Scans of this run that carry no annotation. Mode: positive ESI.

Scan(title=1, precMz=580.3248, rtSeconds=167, productMz=[83.8957, 86.0944, 104.1059, 120.0019, 137.0549, 154.1706, 184.0820, 185.0748, 215.7654, 242.0284, 245.1254, 260.0507, 262.0693, 313.2886, 329.9314, 340.7917, 398.8058, 488.3182, 522.3861, 562.3118, 574.3461, 580.3264], int=[47, 47, 1000, 47, 47, 47, 142, 47, 47, 189, 47, 47, 142, 47, 47, 47, 47, 95, 142, 189, 489, 236])

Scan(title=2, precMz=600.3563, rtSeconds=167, productMz=[60.0823, 86.0983, 104.1073, 105.1120, 182.0948, 184.0820, 185.0768, 186.0799, 262.0580, 266.1140, 288.0600, 339.2990, 344.0868, 362.0981, 580.3128, 580.4550, 582.4035, 600.3627], int=[27, 40, 377, 27, 27, 325, 40, 27, 737, 53, 27, 40, 40, 127, 27, 40, 83, 1000])

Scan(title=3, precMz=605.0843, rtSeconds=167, productMz=[86.0970, 94.0212, 104.1102, 115.9205, 136.0678, 184.0782, 190.0346, 208.0713, 225.2709, 262.0602, 282.7347, 311.2744, 346.2931, 362.0981, 402.4852, 457.0589, 465.3314, 490.3420, 504.4365, 541.3785, 547.2574, 600.3558], int=[56, 56, 112, 56, 56, 112, 56, 56, 56, 281, 56, 56, 56, 112, 56, 56, 56, 56, 56, 112, 56, 1000])

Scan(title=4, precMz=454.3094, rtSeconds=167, productMz=[57.0348, 69.0710, 71.0886, 81.0712, 85.1062, 109.1058, 128.0757, 133.0617, 136.0678, 146.9850, 170.0829, 173.0594, 175.0954, 184.0839, 194.1894, 216.1062, 222.0573, 225.0875, 235.1839, 263.7784, 313.2861, 374.0991], int=[160, 80, 80, 80, 80, 80, 80, 240, 160, 80, 80, 80, 80, 80, 80, 80, 80, 80, 80, 80, 1000, 160])

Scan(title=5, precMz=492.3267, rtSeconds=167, productMz=[86.0970, 104.1116, 133.0536, 136.0645, 153.8566, 158.8489, 170.1452, 177.8772, 181.0722, 184.0782, 197.8135, 234.7875, 298.9494, 309.2224, 313.2910, 318.8904, 320.9919, 327.0938, 346.1885, 351.2852, 357.3138, 466.5661], int=[116, 231, 116, 347, 116, 116, 116, 116, 116, 1000, 116, 116, 116, 116, 463, 116, 116, 116, 116, 116, 116, 231])

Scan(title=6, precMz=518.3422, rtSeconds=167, productMz=[60.0812, 71.0721, 78.9331, 85.0297, 86.0983, 104.1073, 136.0678, 146.9884, 159.0651, 179.9977, 184.0763, 203.0401, 230.2317, 233.0722, 258.1256, 268.1077, 313.2910, 457.2211, 459.2669, 492.3544, 510.3785, 518.3372], int=[76, 25, 25, 51, 101, 475, 76, 51, 51, 25, 815, 25, 25, 25, 51, 101, 76, 51, 371, 186, 1000, 238])

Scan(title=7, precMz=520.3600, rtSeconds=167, productMz=[86.0983, 104.1087, 136.0629, 184.0801, 502.3492, 520.3613], int=[31, 175, 23, 1000, 48, 198])

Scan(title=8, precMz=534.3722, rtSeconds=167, productMz=[44.0511, 52.9594, 54.0841, 62.0625, 86.0983, 104.1073, 125.0056, 136.0662, 144.8426, 145.0135, 154.0031, 184.0801, 246.1386, 258.1143, 270.0118, 295.0380, 296.2390, 337.2777, 393.3546, 475.2516, 502.3618, 520.3581], int=[41, 20, 20, 20, 41, 287, 20, 20, 20, 20, 20, 1000, 20, 20, 20, 20, 20, 61, 41, 41, 61, 237])

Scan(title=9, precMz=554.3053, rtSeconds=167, productMz=[66.9881, 96.9212, 104.1102, 117.0642, 136.0662, 163.0405, 184.0839, 185.0863, 242.0394, 249.1375, 252.2482, 257.2368, 286.9305, 301.7210, 311.8326, 337.2312, 339.1566, 457.2211, 496.3572, 511.3060, 534.3579, 536.3057], int=[44, 89, 1000, 44, 133, 44, 222, 44, 44, 44, 44, 44, 44, 44, 44, 44, 44, 89, 89, 89, 89, 89])

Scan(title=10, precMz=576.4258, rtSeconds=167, productMz=[86.1022, 88.9500, 96.9738, 104.1116, 120.8795, 136.0678, 137.8490, 171.0795, 183.0842, 184.0782, 185.0863, 212.9404, 221.9987, 233.1945, 262.0602, 263.0667, 264.0638, 284.1141, 459.2578, 518.3563, 554.2858, 558.4061], int=[118, 118, 118, 828, 118, 118, 118, 118, 118, 1000, 118, 118, 118, 118, 236, 118, 236, 118, 236, 355, 236, 355])

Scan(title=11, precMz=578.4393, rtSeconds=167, productMz=[60.0834, 86.0970, 97.9311, 104.1102, 125.0025, 139.0728, 153.0767, 184.0782, 195.0089, 264.0569, 285.6939, 290.6801, 317.9023, 329.9569, 330.7998, 335.8339, 354.8633, 517.2946, 535.3102, 560.4404, 576.4226, 578.4455], int=[37, 74, 37, 811, 37, 37, 37, 500, 37, 37, 37, 37, 37, 37, 37, 37, 37, 74, 74, 148, 111, 1000])

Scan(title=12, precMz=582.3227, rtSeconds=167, productMz=[53.0320, 104.1073, 125.8619, 126.9474, 131.0462, 136.0662, 142.0083, 166.8270, 184.0801, 244.0375, 282.7134, 326.0880, 334.6811, 340.8358, 368.1510, 405.2898, 476.9197, 524.2862, 535.2874, 539.3236, 564.3030, 578.4556], int=[95, 1000, 95, 95, 95, 190, 95, 95, 190, 95, 95, 95, 95, 95, 95, 95, 95, 285, 95, 95, 95, 285])

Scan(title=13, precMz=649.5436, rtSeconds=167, productMz=[102.8478, 104.1087, 105.0717, 136.0662, 141.9581, 157.2024, 201.1681, 219.1226, 241.1809, 265.2687, 268.2458, 277.2111, 306.8618, 314.7130, 379.4294, 435.2159, 482.7997, 490.8587, 524.2701, 528.3874, 550.8798, 649.5391], int=[165, 331, 165, 165, 165, 165, 165, 165, 165, 165, 165, 165, 165, 165, 165, 165, 165, 165, 165, 165, 165, 1000])

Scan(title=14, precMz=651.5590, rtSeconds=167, productMz=[91.9154, 92.8935, 119.0907, 133.8377, 135.0860, 159.1218, 174.0537, 184.0820, 185.1552, 185.9630, 215.7613, 233.1495, 260.8581, 310.9596, 315.8335, 404.7354, 421.2164, 448.9648, 487.3094, 522.3669, 525.2584, 649.5355], int=[333, 333, 333, 333, 333, 666, 333, 333, 333, 333, 333, 333, 333, 333, 333, 666, 333, 333, 333, 333, 333, 1000])

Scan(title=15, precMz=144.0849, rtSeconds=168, productMz=[48.9495, 53.0444, 54.0378, 55.0143, 59.9747, 62.0095, 65.0414, 66.0358, 70.0687, 77.0418, 89.0390, 90.0497, 91.0567, 103.0562, 110.0741, 115.0569, 116.0646, 117.0751, 127.0585, 128.0553, 129.0639, 142.0706], int=[53, 53, 53, 53, 61, 53, 61, 53, 184, 184, 184, 184, 515, 307, 61, 1000, 123, 540, 325, 307, 123, 123])

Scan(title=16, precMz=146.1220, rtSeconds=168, productMz=[43.0192, 87.0465], int=[590, 1000])

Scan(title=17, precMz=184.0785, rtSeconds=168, productMz=[43.0173, 51.0311, 53.0168, 57.9117, 60.0835, 71.0651, 77.8867, 83.0126, 86.1011, 87.0452, 98.0634, 98.9911, 101.0120, 101.9776, 108.0867, 111.0553, 120.0483, 125.0043, 126.8700, 138.0457, 139.0167, 176.0547], int=[181, 78, 78, 78, 91, 91, 91, 91, 181, 1000, 91, 91, 91, 91, 91, 181, 91, 181, 78, 91, 91, 91])

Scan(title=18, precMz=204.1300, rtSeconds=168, productMz=[44.0503, 45.0342, 69.0712, 86.0971], int=[100, 95, 41, 1000])

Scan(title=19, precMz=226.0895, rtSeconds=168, productMz=[44.0512, 54.0357, 57.0338, 59.0488, 69.0490, 77.0418, 78.0989, 79.0606, 80.0509, 81.0435, 83.0612, 86.0984, 94.0391, 95.0270, 96.0834, 97.0321, 107.0475, 112.0543, 120.0468, 122.0258, 124.0570, 147.0602], int=[23, 23, 23, 23, 23, 46, 23, 23, 46, 23, 23, 118, 46, 69, 46, 46, 46, 1000, 46, 46, 46, 69])

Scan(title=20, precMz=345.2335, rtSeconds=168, productMz=[56.0511, 67.0573, 70.0840, 81.0701, 87.0320, 90.0643, 97.1041, 100.0426, 113.0457, 115.0539, 116.8881, 160.9408, 163.1485, 175.1571, 182.1578, 193.1630, 210.1935, 265.2303, 282.1944, 300.2100, 328.2162, 345.2328], int=[461, 115, 115, 231, 115, 115, 115, 346, 231, 115, 231, 115, 115, 115, 115, 115, 1000, 346, 934, 346, 231, 461])

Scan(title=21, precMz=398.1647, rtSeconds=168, productMz=[44.0344, 97.0349, 112.9098, 126.0924, 136.0665, 137.0633, 139.0564, 211.2686, 244.9169, 248.1076, 265.1662, 266.0457, 277.7688, 282.1991, 297.0577, 300.2076, 304.0182, 310.1751, 317.1141, 318.9161, 328.2061, 357.0781], int=[53, 106, 53, 53, 1000, 53, 53, 53, 53, 53, 53, 53, 45, 53, 106, 53, 53, 53, 53, 53, 106, 53])

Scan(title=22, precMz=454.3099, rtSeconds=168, productMz=[57.0710, 59.9768, 63.9253, 71.0876, 81.0714, 85.1025, 87.0583, 92.0868, 95.0790, 97.1083, 113.1055, 116.0328, 123.1087, 133.0668, 136.0681, 184.0862, 216.0673, 257.2598, 294.2907, 313.2842, 322.2830, 370.8369], int=[62, 31, 31, 31, 31, 31, 62, 31, 31, 62, 31, 31, 31, 239, 155, 62, 62, 62, 62, 1000, 62, 62])

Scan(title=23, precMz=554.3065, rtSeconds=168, productMz=[60.0803, 86.1024, 96.9228, 98.9198, 104.1104, 136.0665, 184.0785, 240.1109, 242.0311, 325.2897, 367.3325, 462.2996, 490.3523, 496.3613, 508.3591, 518.3254, 522.3486, 536.2904, 554.3034], int=[31, 31, 31, 31, 1000, 31, 500, 31, 46, 46, 46, 31, 76, 61, 314, 31, 31, 46, 142])

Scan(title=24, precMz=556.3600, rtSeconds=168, productMz=[44.0503, 51.9498, 59.0034, 62.0637, 86.0984, 104.1089, 105.1223, 131.0867, 136.0632, 155.0166, 173.0320, 181.8051, 184.0804, 240.1022, 341.3167, 384.3378, 415.3337, 496.3675, 518.3286, 536.2806, 538.3004, 554.3134], int=[298, 78, 78, 78, 78, 1000, 78, 78, 78, 78, 78, 78, 78, 78, 78, 78, 625, 78, 78, 78, 78, 116])

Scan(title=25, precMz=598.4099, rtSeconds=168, productMz=[60.0814, 80.9563, 86.1011, 104.1075, 136.0648, 184.0804, 240.1109, 258.1193, 262.0630, 344.0927, 362.1069, 366.7267, 415.3538, 456.1048, 556.3070, 580.3918, 598.4061], int=[19, 19, 38, 683, 19, 547, 19, 38, 57, 19, 28, 19, 19, 19, 28, 203, 1000])

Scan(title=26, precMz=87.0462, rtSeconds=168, productMz=[43.0182, 44.0503, 50.0122, 52.0106, 54.0346, 55.9448, 57.0254, 57.9460, 59.9105, 61.9597, 71.0639, 71.8825, 71.9826, 72.9289, 77.8792, 80.8741, 87.0491], int=[1000, 200, 171, 171, 171, 171, 200, 171, 171, 171, 171, 171, 171, 200, 171, 171, 200])

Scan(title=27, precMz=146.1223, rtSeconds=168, productMz=[43.0192, 60.0825, 87.0465], int=[543, 28, 1000])

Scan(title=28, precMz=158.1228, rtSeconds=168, productMz=[41.0377, 43.0192, 44.0521, 45.0370, 46.0299, 49.9029, 53.0382, 58.0680, 60.0814, 69.0712, 71.0639, 72.0745, 74.9323, 77.0468, 86.1011, 87.0478, 94.0472, 95.8618, 103.0576, 112.9905, 116.0509, 130.0669], int=[76, 76, 51, 25, 25, 25, 25, 25, 51, 25, 25, 25, 25, 25, 51, 1000, 25, 25, 76, 25, 25, 274])

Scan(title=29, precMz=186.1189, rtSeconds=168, productMz=[41.0395, 43.0570, 44.0521, 49.9407, 56.0500, 71.0900, 74.9396, 81.0524, 84.0298, 86.1011, 96.0765, 106.0682, 112.0305, 117.9099, 123.0853, 127.0284, 129.0751, 130.0749, 149.1262, 151.9246, 159.0388, 168.0530], int=[500, 428, 500, 428, 428, 500, 500, 500, 500, 1000, 500, 500, 500, 500, 500, 500, 428, 428, 500, 500, 500, 500])

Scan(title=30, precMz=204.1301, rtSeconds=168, productMz=[43.0542, 44.0503, 45.0332, 69.0712, 86.0984], int=[21, 48, 57, 79, 1000])

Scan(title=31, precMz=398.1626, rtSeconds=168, productMz=[52.8961, 69.0735, 86.0984, 87.0229, 97.0321, 126.1050, 131.0609, 135.8682, 136.0648, 137.0502, 185.0714, 200.8696, 211.0358, 215.0831, 261.9834, 282.7495, 297.0625, 314.1903, 317.0666, 335.7392, 357.0754, 390.7230], int=[30, 59, 840, 30, 59, 30, 30, 30, 1000, 30, 30, 30, 30, 59, 25, 25, 30, 30, 30, 30, 30, 30])

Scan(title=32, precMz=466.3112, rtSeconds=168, productMz=[44.0400, 60.0803, 81.0701, 83.0907, 86.0998, 95.0886, 104.1089, 108.8771, 113.0517, 121.1085, 125.0012, 135.1042, 136.0714, 149.1399, 163.0354, 177.9394, 181.0290, 184.0804, 190.8922, 294.3317, 325.2847, 448.3495], int=[32, 32, 32, 32, 32, 64, 96, 32, 32, 32, 64, 32, 64, 32, 32, 32, 32, 1000, 32, 64, 528, 64])

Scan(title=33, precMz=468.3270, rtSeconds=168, productMz=[86.0971, 104.1089, 136.0648, 184.0785, 468.3293], int=[41, 33, 34, 1000, 25])

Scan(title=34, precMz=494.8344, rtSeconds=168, productMz=[86.0971, 104.1089, 105.1137, 125.0027, 184.0804, 185.0848, 477.3320], int=[71, 258, 32, 25, 1000, 138, 28])

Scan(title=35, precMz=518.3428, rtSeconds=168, productMz=[86.1011, 104.1104, 136.0648, 184.0785, 185.0828, 313.2892, 459.2617, 476.3438, 477.3351, 494.3375, 495.3536, 500.3488, 518.3414], int=[46, 431, 46, 1000, 76, 31, 500, 31, 61, 76, 160, 31, 265])

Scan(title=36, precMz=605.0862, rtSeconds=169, productMz=[63.0307, 136.0681, 184.0747, 228.0155, 257.8372, 310.3063, 359.2404, 407.8324, 434.0419, 434.8474, 436.2113, 438.6509, 442.8996, 444.7916, 448.0787, 450.0174, 459.2798, 484.1387, 518.3669, 526.5776, 543.1664, 547.2913], int=[333, 667, 667, 333, 333, 333, 333, 333, 333, 286, 286, 286, 286, 286, 286, 333, 1000, 333, 1000, 333, 333, 333])

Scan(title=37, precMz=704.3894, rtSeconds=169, productMz=[67.0250, 86.0984, 104.1132, 125.0059, 184.0804, 185.0676, 312.1311, 313.2842, 317.9130, 333.0306, 391.1148, 392.1160, 394.0832, 424.0978, 446.4975, 462.1697, 515.1722, 530.9630, 551.4054, 556.9270, 702.2232, 704.3923], int=[32, 32, 64, 32, 927, 32, 32, 64, 32, 32, 32, 160, 32, 32, 32, 32, 32, 32, 32, 32, 64, 1000])

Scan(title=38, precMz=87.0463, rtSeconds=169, productMz=[42.0348, 43.0209, 43.9402, 48.0081, 49.0389, 51.9932, 52.9706, 58.0561, 61.0151, 63.0908, 64.0882, 66.0905, 66.9570, 69.0640, 70.0344, 70.8802, 70.9856, 72.9359, 77.8815, 78.0205, 79.0080, 87.0476], int=[214, 1000, 214, 214, 214, 214, 214, 250, 214, 214, 214, 214, 214, 214, 214, 214, 214, 214, 214, 214, 214, 250])

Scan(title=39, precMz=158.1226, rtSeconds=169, productMz=[41.0421, 42.0348, 43.0541, 44.0521, 45.0350, 54.0345, 56.0604, 57.0709, 58.0700, 58.9008, 60.9943, 61.8910, 69.0722, 70.0662, 74.9322, 77.0454, 86.0983, 103.0589, 113.0142, 114.0624, 130.0699, 131.0639], int=[200, 200, 171, 200, 400, 200, 200, 200, 200, 200, 171, 171, 400, 400, 200, 200, 800, 600, 200, 400, 1000, 200])

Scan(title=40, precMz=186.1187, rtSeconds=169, productMz=[45.0360, 58.0690, 69.9545, 70.0697, 72.0445, 73.9972, 74.9370, 85.0116, 86.1074, 93.0616, 97.0818, 109.0383, 120.1420, 123.0539, 123.8675, 124.0834, 130.0715, 131.0639, 133.1022, 134.0605, 168.0472, 176.8198], int=[500, 500, 428, 428, 428, 428, 428, 500, 500, 500, 500, 428, 428, 428, 428, 428, 1000, 500, 428, 428, 500, 500])

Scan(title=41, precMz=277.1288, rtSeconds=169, productMz=[45.0331, 69.0605, 76.0213, 86.0944, 88.0443, 99.0594, 118.0638, 130.0699, 132.0827, 142.0653, 144.0842, 146.0646, 157.0579, 158.0988, 159.0970, 160.0770, 168.0928, 169.0873, 170.0700, 188.0733, 213.1086, 231.1175], int=[74, 74, 74, 74, 147, 74, 74, 811, 395, 74, 147, 368, 74, 74, 1000, 74, 74, 147, 221, 742, 147, 147])

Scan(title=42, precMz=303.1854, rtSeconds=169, productMz=[67.0548, 76.0249, 81.0725, 86.0096, 97.0126, 99.0273, 121.1052, 132.0165, 135.1187, 137.0466, 145.1066, 159.0988, 163.1194, 182.1574, 197.1066, 205.1120, 208.1747, 212.1516, 223.1183, 240.1540, 257.1782, 258.1640], int=[134, 134, 134, 179, 223, 134, 179, 134, 134, 134, 223, 134, 333, 694, 134, 134, 134, 179, 423, 1000, 249, 570])

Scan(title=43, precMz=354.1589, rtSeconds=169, productMz=[118.0654, 130.0731, 150.0610, 152.0716, 154.0973, 159.0952, 163.0925, 181.1043, 182.1555, 199.0965, 207.0893, 221.1201, 225.0917, 240.1518, 249.1042, 258.1640, 263.1329, 267.1306, 275.1371, 281.1372, 292.1532, 293.1389], int=[152, 229, 381, 1000, 152, 305, 381, 229, 229, 229, 152, 152, 381, 152, 305, 152, 152, 152, 305, 486, 381, 229])

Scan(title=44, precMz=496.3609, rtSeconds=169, productMz=[86.0970, 104.1102, 184.0801, 478.3448, 496.3603], int=[29, 665, 1000, 96, 451])

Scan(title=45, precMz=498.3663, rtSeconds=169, productMz=[86.0970, 104.1087, 105.1135, 106.1143, 184.0820, 185.0844, 186.0838, 258.1211, 313.2861, 478.3479, 480.3572, 496.3635, 498.3662], int=[30, 668, 139, 33, 1000, 161, 144, 24, 42, 139, 86, 822, 370])

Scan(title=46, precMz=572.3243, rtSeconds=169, productMz=[86.1009, 87.0961, 104.1073, 105.1149, 106.1129, 136.0662, 166.0673, 182.0891, 184.0782, 185.0844, 186.0838, 202.9681, 232.9993, 248.7672, 258.1279, 262.0625, 264.0501, 315.2892, 480.3541, 498.3662, 513.3196, 572.3270], int=[58, 29, 636, 145, 58, 145, 29, 58, 520, 367, 116, 29, 29, 29, 29, 734, 29, 58, 228, 1000, 58, 530])

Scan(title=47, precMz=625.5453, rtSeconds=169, productMz=[51.9395, 67.0583, 69.0757, 81.0712, 85.0660, 95.0857, 104.1102, 123.0820, 133.1055, 184.0782, 203.1864, 233.1645, 239.8840, 261.2646, 262.0580, 265.2573, 314.1249, 339.2939, 393.2961, 478.3387, 572.3371, 625.5523], int=[53, 106, 53, 53, 53, 158, 106, 106, 106, 158, 158, 106, 106, 106, 357, 106, 106, 501, 106, 158, 211, 1000])

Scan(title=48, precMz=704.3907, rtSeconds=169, productMz=[81.0687, 86.0905, 96.9199, 104.1116, 111.8533, 125.0041, 129.9417, 168.1748, 177.0086, 184.0782, 185.0844, 197.0849, 233.1624, 234.1376, 239.2467, 243.0506, 313.2762, 339.2964, 392.1125, 393.1094, 625.5488, 704.3911], int=[32, 32, 32, 97, 32, 32, 32, 32, 32, 756, 65, 32, 32, 32, 65, 32, 32, 65, 161, 32, 195, 1000])

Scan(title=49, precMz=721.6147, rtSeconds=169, productMz=[99.0035, 104.1145, 181.0495, 184.0782, 185.0806, 330.8689, 341.0850, 342.0642, 343.0292, 344.0581, 345.0050, 347.0205, 387.0004, 392.1069, 397.0369, 398.0120, 400.0051, 450.0673, 686.1815, 704.3873, 704.5141, 721.6153], int=[51, 51, 51, 1000, 51, 51, 51, 51, 103, 51, 103, 103, 51, 51, 51, 51, 51, 51, 103, 291, 103, 331])

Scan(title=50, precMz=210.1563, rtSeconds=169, productMz=[41.9792, 45.0294, 55.0225, 59.0530, 63.9881, 64.8974, 65.9569, 67.0560, 69.0710, 74.9370, 81.0763, 82.0676, 87.9072, 88.0760, 91.9599, 93.8877, 105.0731, 109.0559, 115.9538, 123.0181, 135.0517, 150.0627], int=[286, 286, 286, 667, 286, 286, 286, 286, 286, 1000, 333, 333, 333, 333, 333, 333, 333, 333, 333, 333, 333, 333])

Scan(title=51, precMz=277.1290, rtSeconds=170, productMz=[74.9334, 76.0372, 88.0404, 90.0562, 100.0466, 118.0669, 130.0667, 132.0827, 142.0736, 144.0875, 146.0646, 158.0670, 159.0952, 160.0841, 168.0855, 169.0800, 170.0700, 185.1131, 187.0916, 188.0752, 213.1106, 231.1239], int=[25, 25, 25, 25, 25, 50, 362, 389, 38, 145, 413, 25, 1000, 25, 38, 63, 130, 50, 50, 436, 50, 114])

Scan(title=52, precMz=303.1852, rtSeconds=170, productMz=[76.0225, 81.0712, 85.0673, 87.0293, 95.0857, 97.0126, 113.0425, 132.0149, 135.1268, 137.0516, 145.1032, 159.0935, 163.1212, 179.0938, 182.1593, 188.0752, 205.1100, 223.1267, 240.1518, 257.1759, 258.1595, 286.1645], int=[128, 218, 96, 96, 96, 213, 96, 96, 96, 128, 161, 161, 96, 128, 812, 96, 161, 194, 1000, 128, 271, 179])

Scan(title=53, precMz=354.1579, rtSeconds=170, productMz=[121.1067, 130.0683, 134.0638, 136.0809, 150.0592, 152.0785, 157.0773, 159.0988, 163.0943, 181.1062, 207.0832, 225.0938, 240.1475, 249.1175, 263.1283, 267.1283, 275.1302, 279.1214, 281.1396, 292.1532, 293.1341, 310.1671], int=[107, 502, 214, 161, 1000, 821, 161, 161, 268, 161, 268, 415, 344, 214, 161, 214, 268, 161, 680, 161, 268, 161])

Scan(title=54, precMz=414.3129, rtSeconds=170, productMz=[75.0551, 84.0464, 85.0310, 101.0754, 102.0640, 107.9857, 109.1029, 126.0070, 130.0539, 133.0455, 136.0662, 145.0490, 147.0787, 150.1453, 169.0672, 187.0782, 204.1089, 211.2151, 225.0959, 240.2390, 267.1260, 268.2343], int=[83, 207, 83, 165, 41, 41, 41, 41, 917, 41, 207, 41, 1000, 83, 41, 165, 124, 207, 124, 124, 83, 165])

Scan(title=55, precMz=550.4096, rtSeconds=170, productMz=[86.0983, 104.1087, 184.0801, 258.1166, 367.3372, 532.3975, 550.4049], int=[30, 660, 707, 23, 16, 141, 1000])

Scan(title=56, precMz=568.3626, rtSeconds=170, productMz=[49.9148, 60.0834, 86.0970, 104.1087, 124.9758, 184.0801, 240.0995, 252.7552, 258.1279, 367.3291, 413.3219, 453.2242, 491.2761, 507.2307, 532.4008, 550.4181, 568.3633], int=[22, 22, 65, 754, 22, 1000, 22, 22, 43, 43, 22, 22, 22, 22, 118, 780, 441])

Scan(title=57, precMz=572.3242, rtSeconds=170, productMz=[86.0970, 104.1102, 105.9638, 129.0413, 136.0613, 137.0647, 155.9907, 172.9984, 182.0872, 184.0820, 187.1147, 189.1174, 202.9761, 244.0463, 262.0648, 282.9711, 311.2670, 362.0955, 513.3260, 554.3156, 568.3666, 572.3304], int=[33, 461, 33, 33, 65, 33, 33, 33, 33, 163, 65, 33, 33, 33, 1000, 33, 65, 65, 65, 65, 98, 952])

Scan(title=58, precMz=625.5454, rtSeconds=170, productMz=[81.0725, 83.0841, 119.0861, 121.1021, 123.1178, 136.0646, 137.1371, 147.0872, 149.1328, 151.8637, 163.1499, 184.0839, 203.1924, 233.1624, 239.2532, 262.0557, 339.3016, 341.3212, 361.1013, 546.7545, 572.3270, 625.5382], int=[93, 62, 62, 62, 62, 31, 31, 31, 62, 31, 62, 62, 62, 125, 62, 125, 308, 93, 62, 62, 196, 1000])

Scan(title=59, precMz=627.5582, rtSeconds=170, productMz=[50.9688, 79.0530, 81.0700, 85.1010, 91.0552, 104.1130, 108.0704, 119.0861, 143.8970, 147.1230, 159.1200, 163.1463, 203.1844, 233.1709, 234.1699, 235.1753, 248.2311, 339.2990, 341.3212, 362.1035, 625.5452, 627.5609], int=[59, 117, 59, 59, 117, 59, 59, 59, 59, 59, 59, 59, 176, 59, 59, 59, 59, 117, 717, 117, 418, 1000])

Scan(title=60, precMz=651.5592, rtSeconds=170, productMz=[57.0709, 81.0763, 91.0578, 93.0711, 95.0871, 97.1012, 104.1073, 105.0774, 107.0909, 108.0894, 109.1087, 123.1163, 132.0020, 143.0923, 147.1247, 233.1559, 265.2573, 267.2730, 313.7888, 340.0502, 627.5504, 651.5608], int=[32, 32, 32, 63, 63, 32, 32, 32, 32, 32, 32, 32, 32, 32, 32, 63, 63, 63, 63, 63, 126, 1000])

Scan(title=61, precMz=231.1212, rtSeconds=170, productMz=[76.9319, 115.9659, 121.0170, 130.0683, 132.0843, 140.9769, 142.0686, 143.0670, 144.0774, 145.8388, 147.0684, 150.0076, 151.1820, 153.9246, 157.0773, 158.1076, 159.1005, 160.0930, 160.9833, 162.9848, 197.8847, 226.0267], int=[333, 333, 333, 1000, 1000, 333, 333, 286, 286, 286, 286, 286, 286, 286, 333, 286, 1000, 286, 286, 286, 333, 333])

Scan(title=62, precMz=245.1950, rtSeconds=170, productMz=[43.0191, 44.0502, 57.0358, 61.0272, 69.0336, 70.0321, 73.0272, 85.0375, 86.0983, 96.0102, 108.0470, 113.0365, 118.0776, 142.0418, 150.0145, 151.0663, 155.8801, 158.0705, 158.9127, 159.0952, 160.0823, 216.0483], int=[38, 152, 76, 38, 38, 76, 38, 38, 1000, 190, 38, 984, 76, 76, 33, 33, 33, 33, 33, 33, 33, 38])

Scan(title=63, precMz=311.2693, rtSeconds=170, productMz=[55.0569, 57.0719, 58.0711, 59.0595, 69.0722, 71.0910, 81.0725, 83.0867, 95.0884, 96.0708, 97.1012, 110.0738, 111.0699, 113.0425, 113.1531, 115.0596, 121.0881, 134.0605, 135.1236, 136.0645, 153.0749, 223.9839], int=[250, 500, 250, 500, 500, 250, 750, 500, 250, 250, 500, 250, 250, 250, 250, 250, 250, 250, 250, 1000, 500, 500])

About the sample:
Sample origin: Homo sapiens
Mass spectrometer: ABI Sciex 6600 TripleTOF
Sample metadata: strain: MCF-7; material: breast cancer cells; genotype: YEATS8 knockdown; sample source: MCF-7 cell
Data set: Untargeted metabolomic profile in control and YEATS4 knockdown MCF-7 cells
